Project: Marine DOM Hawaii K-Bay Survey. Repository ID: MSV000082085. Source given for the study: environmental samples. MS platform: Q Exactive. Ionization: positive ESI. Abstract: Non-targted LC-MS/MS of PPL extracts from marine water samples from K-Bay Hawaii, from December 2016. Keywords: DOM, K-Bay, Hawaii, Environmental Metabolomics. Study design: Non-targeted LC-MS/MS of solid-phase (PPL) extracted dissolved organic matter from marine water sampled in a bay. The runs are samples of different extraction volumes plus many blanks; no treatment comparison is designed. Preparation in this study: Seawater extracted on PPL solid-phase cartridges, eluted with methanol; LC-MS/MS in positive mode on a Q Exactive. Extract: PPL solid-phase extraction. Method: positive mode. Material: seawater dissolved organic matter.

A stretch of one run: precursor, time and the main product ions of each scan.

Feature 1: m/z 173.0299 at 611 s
|mass|abundance [%]|
|:---|:---|
|99.003|11|
|122.019|62|
|132.004|22|
|150.014|100|
|151.018|4|

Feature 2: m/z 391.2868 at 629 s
|mass|abundance [%]|
|:---|:---|
|149.023|100|
|150.027|10|
|167.034|8|
|167.055|8|
|169.052|5|
|223.064|11|
|224.064|6|
|225.042|10|
|225.062|12|
|226.042|7|
|227.040|15|
|236.163|5|
|300.059|5|
|301.059|18|
|302.059|6|
|391.287|4|

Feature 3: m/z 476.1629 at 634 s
|mass|abundance [%]|
|:---|:---|
|94.026|10|
|164.105|8|
|194.115|8|
|208.131|4|
|220.132|4|
|221.155|16|
|236.125|8|
|250.141|10|
|255.084|4|
|264.157|5|
|318.240|99|
|319.244|25|
|334.235|22|
|348.251|33|
|349.199|12|
|349.254|13|
|476.163|100|

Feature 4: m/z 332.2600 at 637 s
|mass|abundance [%]|
|:---|:---|
|91.054|100|
|92.058|8|
|128.953|6|
|227.201|9|
|240.269|54|
|241.272|9|
|332.257|66|

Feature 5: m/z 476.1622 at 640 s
|mass|abundance [%]|
|:---|:---|
|81.019|3|
|94.026|9|
|108.042|3|
|150.089|6|
|151.097|6|
|164.105|12|
|178.121|3|
|194.115|10|
|208.131|12|
|220.131|13|
|221.135|3|
|221.154|25|
|222.158|4|
|236.126|9|
|264.157|12|
|291.229|5|
|318.240|73|
|319.244|21|
|334.235|22|
|335.239|5|
|348.251|38|
|349.255|12|
|476.163|100|

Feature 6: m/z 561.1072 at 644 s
|mass|abundance [%]|
|:---|:---|
|357.147|100|
|358.150|25|
|425.135|23|
|426.137|6|
|561.110|15|

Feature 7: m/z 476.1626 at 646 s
|mass|abundance [%]|
|:---|:---|
|136.073|8|
|178.084|33|
|193.107|6|
|206.115|4|
|222.109|4|
|236.126|61|
|237.130|9|
|318.240|93|
|319.244|27|
|334.235|23|
|335.238|7|
|348.251|57|
|349.255|17|
|476.163|100|

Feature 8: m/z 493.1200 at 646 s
|mass|abundance [%]|
|:---|:---|
|281.135|6|
|357.147|73|
|358.151|21|
|365.193|20|
|366.197|6|
|425.133|4|
|425.215|100|
|426.218|32|

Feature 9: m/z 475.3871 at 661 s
|mass|abundance [%]|
|:---|:---|
|194.115|100|
|195.118|6|
|212.237|5|
|435.056|19|

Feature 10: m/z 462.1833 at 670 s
|mass|abundance [%]|
|:---|:---|
|90.977|87|
|158.964|49|
|226.951|16|
|280.264|15|
|312.289|22|
|320.256|78|
|321.261|14|
|334.271|100|
|335.276|21|

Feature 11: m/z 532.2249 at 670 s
|mass|abundance [%]|
|:---|:---|
|85.101|4|
|87.044|3|
|90.977|18|
|95.087|3|
|101.071|3|
|105.000|12|
|107.967|13|
|114.880|3|
|115.075|3|
|158.964|19|
|220.167|4|
|221.152|4|
|226.952|16|
|234.147|16|
|237.926|3|
|243.941|6|
|264.194|4|
|276.192|4|
|277.202|3|
|292.187|27|
|306.203|5|
|374.303|72|
|375.306|26|
|390.298|19|
|404.313|40|
|405.318|6|
|532.226|100|

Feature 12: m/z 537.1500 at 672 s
|mass|abundance [%]|
|:---|:---|
|90.977|18|
|91.057|21|
|129.987|29|
|130.159|15|
|158.964|10|
|197.975|6|
|223.064|10|
|225.043|11|
|226.951|9|
|265.963|23|
|281.294|27|
|282.278|100|
|283.281|13|
|285.009|20|
|299.062|12|
|299.305|23|
|355.070|28|
|356.071|8|

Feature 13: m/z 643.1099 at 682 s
|mass|abundance [%]|
|:---|:---|
|87.044|5|
|89.060|4|
|90.977|13|
|158.964|6|
|371.163|100|
|372.166|27|
|439.150|26|
|440.153|8|
|575.281|4|

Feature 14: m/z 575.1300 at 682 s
|mass|abundance [%]|
|:---|:---|
|371.163|100|
|372.166|26|
|439.151|21|
|440.154|7|
|455.333|6|

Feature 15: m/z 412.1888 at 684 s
|mass|abundance [%]|
|:---|:---|
|371.163|100|
|372.166|29|

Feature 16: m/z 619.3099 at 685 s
|mass|abundance [%]|
|:---|:---|
|85.036|1|
|90.977|1|
|91.927|1|
|136.089|1|
|139.080|1|
|142.939|1|
|154.122|1|
|156.185|1|
|171.149|1|
|195.059|1|
|195.815|1|
|239.088|1|
|411.141|1|
|420.160|1|
|499.360|13|
|500.362|6|
|619.308|100|

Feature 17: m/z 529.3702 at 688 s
|mass|abundance [%]|
|:---|:---|
|84.956|1|
|89.059|1|
|90.977|21|
|105.892|1|
|107.966|2|
|129.987|2|
|158.964|18|
|226.952|18|
|273.130|2|
|346.413|1|
|436.757|1|
|529.369|100|

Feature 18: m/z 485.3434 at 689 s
|mass|abundance [%]|
|:---|:---|
|90.977|4|
|95.086|3|
|107.967|3|
|123.080|3|
|126.153|2|
|129.987|12|
|216.178|2|
|265.962|5|
|297.049|2|
|485.341|100|

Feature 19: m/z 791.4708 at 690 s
|mass|abundance [%]|
|:---|:---|
|80.948|8|
|90.977|8|
|103.918|4|
|158.964|5|
|162.998|6|
|226.952|24|
|286.984|5|
|489.246|31|
|490.253|6|
|543.293|10|
|544.297|6|
|647.060|5|
|791.468|100|

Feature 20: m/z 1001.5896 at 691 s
|mass|abundance [%]|
|:---|:---|
|90.977|7|
|135.171|7|
|219.175|61|
|226.952|9|
|301.176|35|
|302.179|9|
|316.101|6|
|369.203|41|
|370.206|8|
|427.245|9|
|443.240|33|
|473.251|11|
|483.149|6|
|512.946|7|
|677.389|12|
|678.405|12|
|703.416|29|
|733.426|26|
|734.434|44|
|735.439|24|
|869.518|12|
|897.510|100|
|898.518|72|
|899.523|13|
|955.579|40|
|956.593|35|
|971.578|7|
|1001.591|31|

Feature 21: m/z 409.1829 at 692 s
|mass|abundance [%]|
|:---|:---|
|89.042|4|
|116.053|74|
|117.057|5|
|172.115|100|
|173.119|12|
|204.088|19|

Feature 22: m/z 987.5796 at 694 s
|mass|abundance [%]|
|:---|:---|
|219.174|15|
|791.434|100|
|792.438|51|
|987.581|9|

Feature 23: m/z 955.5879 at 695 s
|mass|abundance [%]|
|:---|:---|
|77.889|1|
|87.044|7|
|90.977|5|
|91.928|2|
|128.917|1|
|158.964|2|
|219.175|11|
|226.952|8|
|301.177|6|
|357.204|2|
|369.203|12|
|443.242|6|
|626.094|2|
|677.401|8|
|678.407|2|
|703.418|2|
|745.531|2|
|912.900|2|
|935.347|2|
|955.590|100|

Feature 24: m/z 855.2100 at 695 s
|mass|abundance [%]|
|:---|:---|
|87.044|8|
|90.977|20|
|91.057|14|
|107.967|8|
|158.964|30|
|226.952|57|
|243.942|16|
|298.317|2|
|299.059|3|
|301.061|2|
|311.929|3|
|356.069|3|
|357.068|7|
|358.071|3|
|359.028|2|
|361.028|3|
|362.928|10|
|371.163|4|
|379.920|2|
|430.917|3|
|447.905|10|
|505.918|2|
|823.336|2|
|855.207|100|

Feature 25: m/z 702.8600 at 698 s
|mass|abundance [%]|
|:---|:---|
|87.044|6|
|90.977|39|
|158.964|49|
|226.952|100|
|227.955|4|
|294.937|5|
|362.926|19|
|430.914|5|

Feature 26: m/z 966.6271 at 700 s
|mass|abundance [%]|
|:---|:---|
|181.049|10|
|191.107|6|
|209.117|35|
|219.175|20|
|226.952|6|
|237.112|100|
|238.115|12|
|293.174|55|
|294.178|7|
|615.355|5|
|781.415|4|
|819.471|8|

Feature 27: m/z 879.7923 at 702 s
|mass|abundance [%]|
|:---|:---|
|90.977|3|
|158.964|4|
|196.764|3|
|226.952|4|
|326.331|2|
|542.453|14|
|549.001|2|
|879.786|100|

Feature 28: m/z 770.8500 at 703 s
|mass|abundance [%]|
|:---|:---|
|90.977|34|
|158.964|51|
|226.952|100|
|227.955|5|
|294.938|5|
|362.927|26|
|430.913|13|

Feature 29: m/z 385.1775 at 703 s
|mass|abundance [%]|
|:---|:---|
|90.977|3|
|104.008|2|
|107.967|3|
|119.144|2|
|181.949|4|
|226.260|2|
|233.025|2|
|324.324|13|
|343.760|2|
|385.179|100|

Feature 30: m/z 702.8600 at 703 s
|mass|abundance [%]|
|:---|:---|
|90.977|37|
|158.964|49|
|226.952|100|
|362.926|19|
|430.912|5|

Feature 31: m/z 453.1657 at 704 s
|mass|abundance [%]|
|:---|:---|
|80.948|4|
|371.163|16|
|385.178|100|
|386.182|33|
|413.266|4|

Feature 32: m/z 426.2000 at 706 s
|mass|abundance [%]|
|:---|:---|
|142.938|4|
|385.179|100|
|386.182|28|

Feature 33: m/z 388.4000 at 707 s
|mass|abundance [%]|
|:---|:---|
|91.054|100|
|92.057|8|
|184.889|25|
|184.980|7|
|252.876|11|
|296.330|53|
|297.334|15|

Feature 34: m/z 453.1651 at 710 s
|mass|abundance [%]|
|:---|:---|
|371.163|13|
|385.179|100|
|386.182|30|
|413.209|7|
|413.266|11|

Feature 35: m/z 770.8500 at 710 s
|mass|abundance [%]|
|:---|:---|
|90.977|31|
|158.964|45|
|226.952|100|
|227.955|5|
|294.939|5|
|362.926|22|
|430.913|11|

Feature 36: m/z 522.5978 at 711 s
|mass|abundance [%]|
|:---|:---|
|87.044|3|
|90.976|3|
|107.967|1|
|124.087|1|
|158.965|1|
|218.920|1|
|264.079|1|
|270.315|3|
|298.346|3|
|358.809|1|
|385.180|1|
|386.182|11|
|387.178|5|
|522.597|100|

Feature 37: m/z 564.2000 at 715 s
|mass|abundance [%]|
|:---|:---|
|107.967|5|
|209.117|22|
|210.121|15|
|237.113|16|
|238.115|10|
|281.295|36|
|282.279|100|
|299.305|23|
|309.326|33|
|310.310|100|
|327.336|22|

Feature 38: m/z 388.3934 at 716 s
|mass|abundance [%]|
|:---|:---|
|91.054|52|
|92.058|4|
|184.889|21|
|184.979|5|
|252.876|7|
|296.330|25|
|297.333|7|
|388.394|100|

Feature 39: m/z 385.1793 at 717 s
|mass|abundance [%]|
|:---|:---|
|96.922|3|
|107.967|4|
|181.949|5|
|253.827|3|
|324.325|11|
|325.330|4|
|385.179|100|

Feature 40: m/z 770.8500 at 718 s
|mass|abundance [%]|
|:---|:---|
|90.977|35|
|158.964|47|
|226.952|100|
|362.927|22|
|430.914|8|

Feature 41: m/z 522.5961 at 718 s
|mass|abundance [%]|
|:---|:---|
|270.316|3|
|298.346|3|
|311.293|32|
|312.297|9|
|386.181|3|
|387.176|3|
|522.597|100|

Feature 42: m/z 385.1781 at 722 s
|mass|abundance [%]|
|:---|:---|
|87.977|2|
|90.977|3|
|96.132|2|
|104.008|2|
|107.967|7|
|146.140|2|
|164.052|2|
|166.837|2|
|181.949|7|
|259.930|2|
|324.327|9|
|385.179|100|

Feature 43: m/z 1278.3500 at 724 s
|mass|abundance [%]|
|:---|:---|
|91.057|95|
|149.045|20|
|167.055|59|
|221.085|19|
|225.043|62|
|226.043|11|
|226.952|17|
|227.021|5|
|227.041|6|
|239.095|80|
|240.095|22|
|241.091|12|
|281.051|12|
|285.010|26|
|295.103|6|
|299.061|100|
|300.062|39|
|301.059|20|
|344.977|12|
|355.070|46|
|356.071|24|
|357.068|21|
|359.029|42|
|360.028|14|
|361.027|11|
|415.040|11|
|429.088|16|
|430.089|6|

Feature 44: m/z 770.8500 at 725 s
|mass|abundance [%]|
|:---|:---|
|90.977|34|
|158.964|45|
|226.952|100|
|294.938|5|
|362.927|20|
|430.914|11|

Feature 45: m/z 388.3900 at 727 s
|mass|abundance [%]|
|:---|:---|
|91.054|58|
|184.889|28|
|184.979|7|
|252.876|14|
|252.968|3|
|296.331|32|
|297.332|4|
|388.394|100|

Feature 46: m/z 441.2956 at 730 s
|mass|abundance [%]|
|:---|:---|
|87.044|9|
|90.977|7|
|101.851|4|
|129.987|4|
|170.032|10|
|273.205|3|
|315.156|4|
|357.150|4|
|401.202|4|
|401.287|5|
|441.297|100|

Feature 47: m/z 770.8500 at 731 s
|mass|abundance [%]|
|:---|:---|
|90.977|33|
|158.964|51|
|226.952|100|
|227.955|6|
|294.939|6|
|362.927|27|
|430.914|13|

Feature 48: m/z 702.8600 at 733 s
|mass|abundance [%]|
|:---|:---|
|90.977|39|
|158.964|53|
|226.952|100|
|227.955|4|
|294.938|5|
|362.927|19|
|430.914|5|

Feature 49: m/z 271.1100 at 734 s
|mass|abundance [%]|
|:---|:---|
|90.977|5|
|91.927|4|
|124.087|4|
|135.003|100|
|148.087|6|
|162.998|29|
|189.114|4|
|213.115|5|
|230.140|73|
|231.125|28|
|254.248|15|

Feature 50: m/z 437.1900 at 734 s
|mass|abundance [%]|
|:---|:---|
|80.948|11|
|87.977|2|
|89.922|2|
|90.977|15|
|104.008|3|
|107.967|9|
|133.086|3|
|147.014|3|
|158.964|10|
|194.989|2|
|216.923|11|
|226.952|3|
|239.150|4|
|437.193|100|

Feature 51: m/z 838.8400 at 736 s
|mass|abundance [%]|
|:---|:---|
|87.044|4|
|90.977|30|
|158.964|44|
|226.952|100|
|227.956|5|
|294.940|5|
|362.927|25|
|430.914|19|
|583.251|5|
